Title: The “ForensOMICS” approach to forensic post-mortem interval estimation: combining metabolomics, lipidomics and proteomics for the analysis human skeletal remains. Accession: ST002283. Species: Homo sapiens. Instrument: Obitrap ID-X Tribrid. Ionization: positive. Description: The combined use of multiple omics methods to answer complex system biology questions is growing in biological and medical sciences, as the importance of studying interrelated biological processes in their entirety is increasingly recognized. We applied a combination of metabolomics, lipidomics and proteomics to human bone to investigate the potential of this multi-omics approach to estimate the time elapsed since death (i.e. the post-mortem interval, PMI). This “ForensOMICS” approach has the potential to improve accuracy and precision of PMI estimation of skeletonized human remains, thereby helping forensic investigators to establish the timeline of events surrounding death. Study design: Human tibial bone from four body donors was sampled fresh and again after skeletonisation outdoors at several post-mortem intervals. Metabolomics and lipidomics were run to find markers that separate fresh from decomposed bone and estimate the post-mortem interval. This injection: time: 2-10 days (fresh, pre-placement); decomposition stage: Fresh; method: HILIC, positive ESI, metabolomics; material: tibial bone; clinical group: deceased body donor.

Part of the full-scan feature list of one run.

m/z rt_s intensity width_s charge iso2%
426.268 157 7.8e4 2 - -
352.184 157 7.1e4 2 - -
326.170 157 6.5e4 2 - -
311.221 157 6.3e4 3 - -
211.143 157 3.1e5 3 - -
436.316 157 3.0e5 3 1 -
146.980 157 2.9e5 4 - -
256.165 157 2.5e5 3 - -
385.208 157 2.1e5 3 - -
128.070 157 2.0e5 4 - -
239.138 157 1.8e5 3 - -
335.221 157 1.8e5 3 - -
199.107 157 1.8e5 4 - -
123.044 157 1.5e5 2 - -
229.118 157 1.4e5 4 - -
404.264 157 1.4e5 2 - -
315.202 157 1.4e5 4 - -
369.226 157 1.3e5 3 - -
518.316 157 1.2e5 7 - -
121.966 157 1.2e5 4 - -
172.096 157 1.2e5 3 - -
293.210 157 1.2e5 3 - -
211.107 157 1.2e5 4 - -
409.219 157 1.2e5 4 - -
384.253 157 1.1e5 2 - -
186.221 157 9.1e4 5 - -
230.149 157 8.3e4 4 - -
125.071 157 8.0e4 5 - -
450.321 157 7.3e4 2 - -
124.075 157 7.2e4 4 - -
142.086 157 7.0e4 3 - -
357.347 158 3.2e5 3 - -
272.258 158 3.2e5 3 - -
227.138 158 3.2e5 3 - -
366.163 158 2.6e5 4 - -
402.357 158 2.5e5 3 - -
227.102 158 2.4e5 4 - -
173.459 158 2.4e5 5 - -
177.102 158 2.1e5 3 - -
333.205 158 2.1e5 3 - -
278.147 158 1.9e5 4 - -
430.388 158 1.9e5 2 - -
213.123 158 1.9e5 3 - -
186.112 158 1.8e5 4 - -
541.262 158 1.7e5 3 - -
312.191 158 1.7e5 3 - -
298.175 158 1.6e5 6 - -
392.290 158 1.4e5 3 - -
152.070 158 1.4e5 6 - -
500.307 158 1.4e5 3 - -
355.197 158 1.4e5 3 - -
378.165 158 1.3e5 3 - -
341.181 158 1.3e5 3 - -
430.264 158 1.2e5 5 - -
386.238 158 1.2e5 4 - -
684.560 158 1.2e5 6 - -
562.342 158 1.1e5 4 - -
474.290 158 1.1e5 5 - -
260.123 158 1.1e5 3 - -
364.186 158 1.0e5 5 - -
350.232 158 1.0e5 3 - -
552.482 158 9.1e4 6 - -
167.081 158 8.6e4 4 - -
182.092 158 8.1e4 4 - -
130.086 158 8.1e4 3 - -
282.144 158 8.0e4 3 - -
456.244 158 7.4e4 3 - -
299.200 158 7.1e4 3 - -
308.121 158 2.8e5 4 - -
453.209 158 2.2e5 3 - -
243.133 158 2.2e5 4 - -
333.253 158 2.0e5 3 - -
401.239 158 1.5e5 4 - -
141.065 158 1.1e5 3 - -
111.055 158 1.1e5 3 - -
139.086 158 9.1e4 7 - -
254.113 158 9.1e4 4 - -
318.299 158 8.7e4 2 - -
256.175 159 3.0e5 3 - -
548.392 159 2.9e5 3 - -
581.149 159 2.8e5 3 - -
860.664 159 2.7e5 6 1 -
284.206 159 2.7e5 2 - -
296.103 159 2.5e5 3 - -
410.166 159 2.5e5 3 - -
513.888 159 2.4e5 3 2 -
157.170 159 2.3e5 3 - -
233.078 159 2.2e5 3 - -
814.574 159 2.1e5 6 - -
816.639 159 2.1e5 9 1 -
728.586 159 2.0e5 4 - -
992.743 159 1.8e5 6 1 -
528.404 159 1.8e5 3 - -
550.417 159 1.7e5 4 - -
241.118 159 1.7e5 4 - -
549.061 159 1.7e5 6 - -
602.441 159 1.5e5 14 - -
553.118 159 1.5e5 3 - -
329.315 159 1.4e5 3 - -
372.259 159 1.4e5 3 - -
491.875 159 1.3e5 15 - -
494.111 159 1.3e5 3 - -
640.534 159 1.3e5 8 - -
656.529 159 1.3e5 6 - -
534.386 159 1.2e5 3 - -
905.694 159 1.2e5 13 - -
964.712 159 1.2e5 6 - -
949.721 159 1.2e5 4 - -
259.128 159 1.1e5 3 - -
613.338 159 1.1e5 3 - -
682.997 159 1.0e5 24 - -
700.555 159 9.3e4 5 - -
423.221 159 9.1e4 3 - -
469.360 159 8.6e4 10 - -
512.415 159 8.4e4 9 - -
129.102 159 8.1e4 5 - -
379.249 160 2.6e5 4 - -
370.735 160 2.3e5 3 2 -
256.128 160 1.6e5 5 - -
108.055 160 1.5e5 3 - -
252.131 160 1.4e5 4 - -
297.154 160 6.8e4 5 - -
184.108 160 6.5e4 7 - -
146.060 160 2.5e5 3 - -
166.086 160 1.9e5 3 - -
392.748 160 1.8e5 3 - -
115.086 160 8.0e4 4 - -
141.102 160 4.4e4 3 - -
290.268 161 3.2e5 3 - -
143.081 161 1.6e5 4 - -
316.186 161 1.5e5 7 - -
414.761 161 1.2e5 5 - -
338.168 161 7.9e4 3 - -
230.247 161 7.5e4 2 - -
828.514 161 2.0e5 5 1 -
274.273 161 1.8e5 4 - -
301.186 161 8.4e4 4 - -
436.774 161 7.1e4 3 2 -
210.127 161 5.3e4 2 - -
311.168 162 2.2e5 3 - -
872.540 162 1.7e5 4 1 -
132.102 162 1.3e5 5 - -
229.154 162 1.2e5 4 - -
301.284 162 7.5e4 3 - -
255.095 162 7.1e4 2 - -
357.176 162 5.4e4 5 - -
277.190 162 5.3e4 5 - -
294.142 162 5.2e4 3 - -
197.128 162 3.1e5 4 - -
225.123 162 2.5e5 4 - -
916.566 162 1.2e5 4 1 -
960.592 162 1.1e5 4 1 -
186.148 162 8.8e4 3 - -
115.050 162 8.3e4 3 - -
265.115 162 6.6e4 6 - -
923.637 162 5.4e4 6 - -
279.158 162 5.0e4 24 - -
242.149 163 1.6e5 4 - -
110.060 163 1.1e5 5 - -
312.253 163 1.1e5 4 - -
159.076 163 1.1e5 3 - -
138.066 163 8.1e4 4 - -
189.052 163 7.5e4 3 - -
211.068 164 1.0e5 3 - -
309.155 164 5.5e4 4 - -
182.190 164 2.0e5 3 - -
314.268 164 1.1e5 5 - -
144.065 164 9.5e4 4 - -
195.074 164 7.3e4 2 - -
305.222 164 7.1e4 3 - -
279.131 164 5.9e4 9 - -
241.154 164 5.4e4 2 - -
362.138 164 5.2e4 3 - -
554.393 164 4.5e4 11 - -
189.086 164 4.3e4 2 - -
578.368 165 2.1e5 5 - -
198.127 165 1.0e5 3 - -
352.147 165 7.0e4 5 - -
597.750 165 5.8e4 14 - -
539.717 165 4.7e4 5 - -
140.070 165 4.6e4 8 - -
318.950 165 6.7e4 3 - -
330.165 166 1.8e5 5 - -
123.055 166 2.3e5 4 - -
349.248 166 1.1e5 3 - -
255.133 166 1.0e5 5 - -
212.118 166 9.8e4 3 - -
298.139 166 7.3e4 8 - -
442.229 166 5.5e4 3 - -
280.165 166 4.3e4 3 - -
257.149 167 1.8e5 5 - -
327.007 167 1.8e5 21 - -
170.969 167 1.4e5 5 - -
539.383 167 1.0e5 7 - -
651.119 167 7.5e4 3 - -
216.134 167 7.3e4 5 - -
227.059 167 6.6e4 2 - -
224.102 167 6.2e4 2 - -
209.091 167 6.1e4 5 - -
331.160 167 6.0e4 3 - -
